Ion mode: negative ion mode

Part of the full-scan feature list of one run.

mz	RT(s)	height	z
178.846	989	2.1e1	-
216.852	989	1.8e1	-
218.828	989	1.5e1	-
246.829	989	1.2e1	-
169.990	989	9.1e0	-
297.246	989	4.1e0	-
164.899	990	8.9e0	-
202.863	990	8.1e0	-
158.898	991	1.1e1	-
174.865	991	5.1e0	-
926.231	994	1.9e1	-
102.931	994	1.3e1	-
425.111	994	8.1e0	-
637.147	995	1.5e1	-
132.926	995	1.3e1	-
242.818	995	1.1e1	-
411.349	995	6.1e0	-
325.183	996	2.0e1	-
277.796	996	4.1e0	-
182.992	997	2.1e1	-
160.892	997	1.9e1	-
164.894	997	7.3e0	-
178.842	998	2.0e1	-
202.856	999	1.2e1	-
125.900	999	6.1e0	-
499.614	1000	3.0e0	-
182.871	1001	3.0e0	-
169.991	1002	9.1e0	-
121.030	1003	3.0e0	-
485.287	1004	2.0e1	-
158.893	1004	1.0e1	-
219.984	1004	1.0e1	-
146.900	1004	9.1e0	-
180.843	1004	9.1e0	-
284.789	1006	6.1e0	-
100.972	1006	4.3e0	-
156.899	1007	1.0e1	-
383.358	1007	5.1e0	-
144.922	1008	6.1e0	-
116.094	1008	3.0e0	-
162.898	1009	1.5e1	-
180.840	1009	1.1e1	-
236.818	1009	6.1e0	-
639.487	1010	1.1e1	-
125.929	1011	4.1e0	-
714.196	1012	1.4e1	-
118.930	1012	1.3e1	-
144.887	1013	1.7e1	-
135.902	1013	8.1e0	-
791.495	1016	1.2e1	-
132.993	1016	7.7e0	-
518.987	1016	5.1e0	-
425.111	1017	1.1e1	-
142.889	1018	1.3e1	-
219.985	1018	1.2e1	-
146.900	1018	7.1e0	-
799.569	1018	4.1e0	-
184.864	1019	2.1e1	-
176.847	1019	1.2e1	-
162.893	1020	1.8e1	-
178.842	1020	1.7e1	-
159.896	1020	1.6e1	-
805.599	1020	7.1e0	-
183.869	1020	5.1e0	-
160.894	1021	1.8e1	-
118.932	1021	1.1e1	-
130.992	1021	6.1e0	-
166.992	1022	5.1e0	-
134.899	1024	1.2e1	-
114.934	1024	1.0e1	-
398.225	1024	7.1e0	-
198.865	1025	1.5e1	-
399.711	1025	1.1e1	-
695.549	1025	8.6e0	-
385.709	1025	6.1e0	-
205.859	1025	4.1e0	-
198.859	1026	1.2e1	-
486.292	1026	9.1e0	-
180.997	1026	7.1e0	-
197.856	1028	8.1e0	-
381.710	1028	8.1e0	-
185.865	1029	8.1e0	-
325.185	1030	1.8e1	-
714.187	1030	1.8e1	-
178.844	1031	1.8e1	-
169.985	1031	1.2e1	-
135.905	1031	1.1e1	-
805.624	1031	1.0e1	-
144.927	1031	9.0e0	-
242.806	1033	7.1e0	-
425.110	1036	1.1e1	-
159.891	1036	1.0e1	-
160.889	1036	8.1e0	-
160.897	1037	1.6e1	-
297.252	1037	4.1e0	-
764.581	1037	4.1e0	-
397.229	1038	2.1e1	-
176.852	1038	1.5e1	-
197.853	1039	5.8e0	-
136.894	1039	5.1e0	-
118.930	1040	9.1e0	-
132.995	1041	5.2e0	-
299.781	1042	8.1e0	-
113.990	1042	4.1e0	-
116.782	1042	3.0e0	-
294.186	1043	1.7e1	-
691.538	1043	9.1e0	-
168.993	1043	6.1e0	-
135.904	1044	1.3e1	-
242.814	1045	7.1e0	-
202.857	1045	7.1e0	-
142.882	1046	1.7e1	-
176.847	1046	1.4e1	-
140.898	1047	3.0e0	-
167.878	1048	1.2e1	-
682.515	1048	6.1e0	-
669.502	1048	5.1e0	-
144.886	1049	2.1e1	-
637.150	1049	1.0e1	-
146.887	1050	1.1e1	-
234.824	1050	5.7e0	-
397.229	1051	1.1e1	-
142.887	1052	1.3e1	-
667.513	1052	1.1e1	-
714.204	1053	1.9e1	-
162.896	1053	1.3e1	-
161.889	1053	1.0e1	-
501.145	1054	1.1e1	-
132.997	1054	4.6e0	-
258.989	1055	8.1e0	-
805.602	1056	7.1e0	-
114.933	1056	6.1e0	-
325.186	1057	1.7e1	-
486.289	1057	1.5e1	-
118.924	1058	1.2e1	-
441.255	1058	8.1e0	-
190.890	1059	8.1e0	-
368.981	1059	8.1e0	-
114.939	1060	1.5e1	-
805.628	1060	1.1e1	-
157.011	1061	1.3e1	-
129.975	1063	2.0e1	-
876.812	1063	1.3e1	-
637.154	1063	1.2e1	-
696.539	1063	9.4e0	-
468.903	1064	1.9e1	-
926.240	1064	1.6e1	-
142.885	1064	1.4e1	-
735.164	1064	8.8e0	-
914.803	1064	8.1e0	-
526.694	1073	2.1e1	-
505.714	1073	1.6e1	-
340.853	1073	1.3e1	-
500.718	1075	2.2e1	-
387.793	1075	2.0e1	-
499.704	1077	2.1e1	-
353.852	1079	2.1e1	-
513.685	1079	1.9e1	-
188.885	1080	1.8e1	-
909.427	1080	1.2e1	-
563.631	1083	1.9e1	-
354.717	1086	1.7e1	-
214.824	1086	1.6e1	-
212.831	1086	1.3e1	-
145.897	1088	2.0e1	-
506.613	1088	1.6e1	-
219.826	1089	1.2e1	-
446.685	1091	2.0e1	-
444.673	1092	2.0e1	-
298.791	1092	1.9e1	-
391.825	1092	1.7e1	-
192.888	1092	7.1e0	-
523.612	1093	2.1e1	-
591.570	1093	1.8e1	-
669.581	1094	1.8e1	-
569.647	1094	1.7e1	-
437.662	1094	1.4e1	-
659.492	1095	1.1e1	-
259.824	1096	1.5e1	-
615.631	1098	5.9e0	-
448.674	1099	1.9e1	-
562.648	1099	9.1e0	-
355.721	1100	1.2e1	-
230.822	1100	1.2e1	-
497.727	1100	9.1e0	-
452.673	1101	2.0e1	-
247.940	1101	1.9e1	-
621.547	1101	5.9e0	-
299.787	1102	2.1e1	-
403.712	1103	1.3e1	-
566.646	1103	1.2e1	-
455.779	1103	9.2e0	-
103.919	1104	1.1e1	-
184.889	1104	8.1e0	-
330.773	1104	7.1e0	-
620.665	1104	6.1e0	-
216.827	1105	1.6e1	-
433.670	1105	1.5e1	-
103.921	1105	1.4e1	-
429.655	1105	1.1e1	-
166.891	1105	9.1e0	-
402.698	1106	1.4e1	-
163.890	1106	1.0e1	-
454.680	1107	1.2e1	-
726.556	1107	8.1e0	-
530.623	1107	7.1e0	-
299.784	1108	2.2e1	-
394.828	1108	1.6e1	-
188.891	1108	1.1e1	-
356.718	1110	1.7e1	-
122.969	1110	1.7e1	-
636.563	1110	6.1e0	-
450.687	1111	1.3e1	-
190.932	1111	1.2e1	-
393.838	1112	1.6e1	-
482.694	1112	1.0e1	-
593.554	1112	9.9e0	-
447.695	1113	1.5e1	-
359.717	1113	1.5e1	-
166.897	1113	1.1e1	-
448.758	1113	1.0e1	-
231.827	1113	9.1e0	-
136.908	1113	5.1e0	-
534.722	1114	1.0e1	-
368.720	1114	9.1e0	-
660.509	1114	7.7e0	-
240.865	1115	1.2e1	-
444.687	1115	1.0e1	-
145.902	1116	1.5e1	-
396.825	1116	1.0e1	-
178.845	1116	8.1e0	-
301.782	1118	2.1e1	-
310.790	1118	1.9e1	-
140.903	1119	1.9e1	-
187.889	1119	9.5e0	-
404.718	1119	7.0e0	-
417.758	1119	4.1e0	-
529.708	1120	8.1e0	-
360.718	1121	1.5e1	-
270.863	1121	7.1e0	-
247.935	1122	1.7e1	-
215.829	1122	1.4e1	-
246.863	1122	1.2e1	-
357.715	1122	1.0e1	-
437.694	1122	6.1e0	-
220.829	1123	1.4e1	-
640.645	1123	6.1e0	-
390.826	1124	1.6e1	-
296.794	1124	1.2e1	-
424.717	1124	5.1e0	-
434.686	1125	8.1e0	-
452.690	1126	1.4e1	-
390.840	1126	1.3e1	-
364.732	1127	1.5e1	-
450.676	1127	1.2e1	-
352.857	1127	9.1e0	-
544.574	1127	6.1e0	-
116.932	1127	5.8e0	-
598.563	1128	4.1e0	-
240.869	1129	1.2e1	-
257.824	1129	6.1e0	-
597.661	1129	4.5e0	-
310.788	1130	1.9e1	-
494.728	1130	7.1e0	-
769.523	1130	4.1e0	-
360.726	1131	1.7e1	-
190.932	1131	6.1e0	-
534.724	1131	5.1e0	-
222.822	1131	4.1e0	-
436.705	1131	4.1e0	-
146.939	1132	1.2e1	-
180.852	1132	1.0e1	-
244.865	1132	4.1e0	-
359.718	1134	1.3e1	-
137.009	1135	1.4e1	-
355.723	1135	6.1e0	-
386.831	1135	5.1e0	-
215.825	1136	8.9e0	-
301.791	1137	2.1e1	-
457.795	1137	7.1e0	-
548.696	1137	5.1e0	-
381.708	1138	6.1e0	-
218.826	1139	1.4e1	-
272.796	1139	7.1e0	-
125.873	1139	6.1e0	-
522.713	1139	3.0e0	-
220.834	1140	1.4e1	-
298.792	1141	1.8e1	-
143.897	1141	1.5e1	-
188.889	1141	8.1e0	-
245.808	1142	6.2e0	-
362.729	1143	1.6e1	-
244.855	1143	8.1e0	-
453.764	1143	8.1e0	-
509.604	1143	7.9e0	-
261.835	1144	1.2e1	-
391.828	1144	1.2e1	-
446.754	1144	6.1e0	-
192.890	1144	5.2e0	-
116.929	1145	8.1e0	-
278.800	1145	6.1e0	-
219.830	1146	9.1e0	-
646.642	1146	8.1e0	-
190.890	1147	1.4e1	-
717.514	1147	4.1e0	-
148.900	1149	1.2e1	-
393.833	1149	1.2e1	-
415.685	1149	4.0e0	-
144.899	1150	2.1e1	-
220.828	1150	1.1e1	-
178.846	1150	1.1e1	-
361.727	1150	9.1e0	-
244.859	1151	1.1e1	-
262.821	1151	8.1e0	-
115.924	1151	4.1e0	-
143.901	1153	2.1e1	-
362.722	1153	1.5e1	-
358.722	1153	1.0e1	-
148.906	1154	1.1e1	-
448.771	1154	7.1e0	-
480.736	1154	7.1e0	-
826.457	1154	4.1e0	-
450.683	1155	1.2e1	-
184.893	1155	6.7e0	-
451.776	1155	5.8e0	-
400.735	1155	5.1e0	-
257.838	1157	6.1e0	-
162.841	1157	4.3e0	-
750.516	1157	4.1e0	-
428.678	1158	3.0e0	-
103.919	1160	6.6e0	-
178.860	1160	6.4e0	-
180.858	1160	6.1e0	-
137.012	1161	1.2e1	-
299.790	1162	1.5e1	-
190.887	1162	1.1e1	-
187.892	1163	8.5e0	-
324.775	1163	4.1e0	-
